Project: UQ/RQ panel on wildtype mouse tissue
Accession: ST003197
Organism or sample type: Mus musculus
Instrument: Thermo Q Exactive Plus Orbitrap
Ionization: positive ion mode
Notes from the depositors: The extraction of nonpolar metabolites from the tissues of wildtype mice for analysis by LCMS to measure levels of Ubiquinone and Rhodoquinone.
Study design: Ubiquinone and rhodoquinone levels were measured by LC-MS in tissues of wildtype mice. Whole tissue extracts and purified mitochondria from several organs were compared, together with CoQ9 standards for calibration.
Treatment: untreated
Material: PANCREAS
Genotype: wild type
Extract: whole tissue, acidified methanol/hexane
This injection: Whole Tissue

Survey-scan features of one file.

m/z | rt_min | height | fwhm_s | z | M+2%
927.512 | 11.10 | 1.5e4 | 3 | - | -
839.562 | 11.10 | 1.7e4 | 10 | - | -
923.499 | 11.11 | 2.1e4 | 15 | - | -
874.495 | 11.11 | 1.9e4 | 2 | - | -
884.524 | 11.11 | 2.3e4 | 4 | - | -
802.470 | 11.11 | 1.6e4 | 2 | - | -
835.604 | 11.12 | 3.2e4 | 2 | - | -
856.463 | 11.12 | 1.8e4 | 2 | - | -
928.582 | 11.12 | 1.5e4 | 3 | - | -
866.456 | 11.12 | 3.2e4 | 1 | - | -
795.565 | 11.12 | 2.3e4 | 17 | - | -
890.588 | 11.13 | 1.8e4 | 2 | - | -
798.457 | 11.13 | 1.6e4 | 3 | - | -
763.472 | 11.13 | 3.2e4 | 9 | - | -
851.484 | 11.13 | 2.4e4 | 6 | - | -
877.561 | 11.13 | 2.7e4 | 3 | - | -
842.468 | 11.13 | 2.7e4 | 5 | - | -
866.474 | 11.14 | 2.7e4 | 2 | - | -
827.489 | 11.14 | 1.9e4 | 5 | - | -
850.477 | 11.14 | 4.0e4 | 20 | - | -
778.440 | 11.14 | 2.0e4 | 1 | - | -
724.260 | 11.14 | 2.6e4 | 15 | - | -
802.465 | 11.14 | 1.6e4 | 3 | - | -
841.587 | 11.14 | 2.6e4 | 6 | - | -
858.502 | 11.15 | 3.8e4 | 18 | - | -
842.662 | 11.15 | 2.0e4 | 20 | - | -
779.552 | 11.15 | 1.8e4 | 2 | - | -
779.436 | 11.15 | 1.5e4 | 1 | - | -
843.460 | 11.15 | 2.5e4 | 2 | - | -
872.475 | 11.15 | 1.6e4 | 2 | - | -
835.628 | 11.15 | 3.3e4 | 2 | - | -
828.534 | 11.16 | 2.1e4 | 2 | - | -
870.544 | 11.16 | 1.5e4 | 4 | - | -
800.475 | 11.16 | 2.2e4 | 1 | - | -
773.599 | 11.16 | 3.1e4 | 1 | - | -
911.555 | 11.17 | 2.7e4 | 3 | - | -
797.594 | 11.17 | 2.8e4 | 10 | - | -
840.443 | 11.17 | 1.8e4 | 28 | - | -
867.481 | 11.17 | 1.6e4 | 1 | - | -
779.570 | 11.17 | 2.8e4 | 5 | - | -
908.530 | 11.17 | 1.8e4 | 5 | - | -
820.460 | 11.17 | 1.8e4 | 15 | - | -
890.596 | 11.17 | 1.8e4 | 2 | - | -
851.475 | 11.17 | 2.3e4 | 1 | - | -
835.603 | 11.18 | 3.3e4 | 2 | - | -
773.579 | 11.18 | 3.4e4 | 1 | - | -
858.508 | 11.18 | 3.2e4 | 2 | - | -
884.531 | 11.18 | 2.2e4 | 2 | - | -
798.588 | 11.18 | 1.6e4 | 4 | - | -
705.580 | 11.18 | 2.4e4 | 9 | - | -
798.599 | 11.18 | 1.8e4 | 1 | - | -
844.470 | 11.18 | 1.6e4 | 2 | - | -
890.586 | 11.19 | 2.1e4 | 3 | - | -
912.552 | 11.19 | 1.7e4 | 5 | - | -
724.796 | 11.19 | 2.4e4 | 1 | - | -
866.449 | 11.20 | 2.9e4 | 5 | - | -
907.531 | 11.20 | 2.5e4 | 4 | - | -
724.737 | 11.20 | 2.1e4 | 1 | - | -
939.474 | 11.20 | 2.1e4 | 10 | - | -
877.576 | 11.20 | 2.2e4 | 1 | - | -
827.488 | 11.20 | 1.8e4 | 6 | - | -
890.597 | 11.21 | 1.9e4 | 2 | - | -
844.480 | 11.21 | 1.9e4 | 1 | - | -
801.679 | 11.21 | 1.8e4 | 25 | - | -
843.474 | 11.21 | 1.8e4 | 4 | - | -
883.509 | 11.21 | 2.7e4 | 8 | - | -
800.472 | 11.21 | 2.6e4 | 7 | - | -
828.514 | 11.21 | 2.4e4 | 3 | - | -
824.453 | 11.22 | 4.3e4 | 12 | - | -
833.591 | 11.22 | 2.4e4 | 1 | - | -
874.489 | 11.22 | 1.7e4 | 2 | - | -
742.325 | 11.22 | 1.6e4 | 4 | - | -
872.477 | 11.22 | 1.8e4 | 2 | - | -
848.448 | 11.23 | 2.2e4 | 2 | - | -
822.600 | 11.24 | 1.8e4 | 20 | - | -
827.496 | 11.24 | 1.5e4 | 2 | - | -
890.589 | 11.24 | 2.1e4 | 4 | - | -
763.492 | 11.24 | 2.2e4 | 11 | - | -
779.552 | 11.25 | 2.1e4 | 8 | - | -
927.511 | 11.25 | 1.5e4 | 2 | - | -
817.439 | 11.25 | 1.5e4 | 5 | - | -
843.456 | 11.25 | 2.2e4 | 1 | - | -
705.581 | 11.25 | 2.1e4 | 10 | - | -
867.481 | 11.25 | 1.6e4 | 1 | - | -
797.596 | 11.26 | 2.6e4 | 2 | - | -
851.484 | 11.26 | 1.7e4 | 3 | - | -
879.577 | 11.26 | 1.6e4 | 6 | - | -
912.560 | 11.26 | 1.6e4 | 2 | - | -
828.519 | 11.26 | 2.2e4 | 8 | - | -
795.567 | 11.26 | 1.8e4 | 1 | - | -
830.546 | 11.26 | 1.6e4 | 1 | - | -
874.499 | 11.27 | 1.6e4 | 1 | - | -
882.479 | 11.27 | 3.3e4 | 15 | - | -
724.260 | 11.27 | 2.5e4 | 3 | - | -
848.468 | 11.27 | 1.8e4 | 3 | - | -
907.533 | 11.27 | 2.7e4 | 3 | - | -
880.602 | 11.28 | 3.0e4 | 14 | - | -
872.480 | 11.28 | 1.6e4 | 4 | - | -
867.479 | 11.28 | 1.8e4 | 1 | - | -
856.477 | 11.28 | 1.5e4 | 4 | - | -
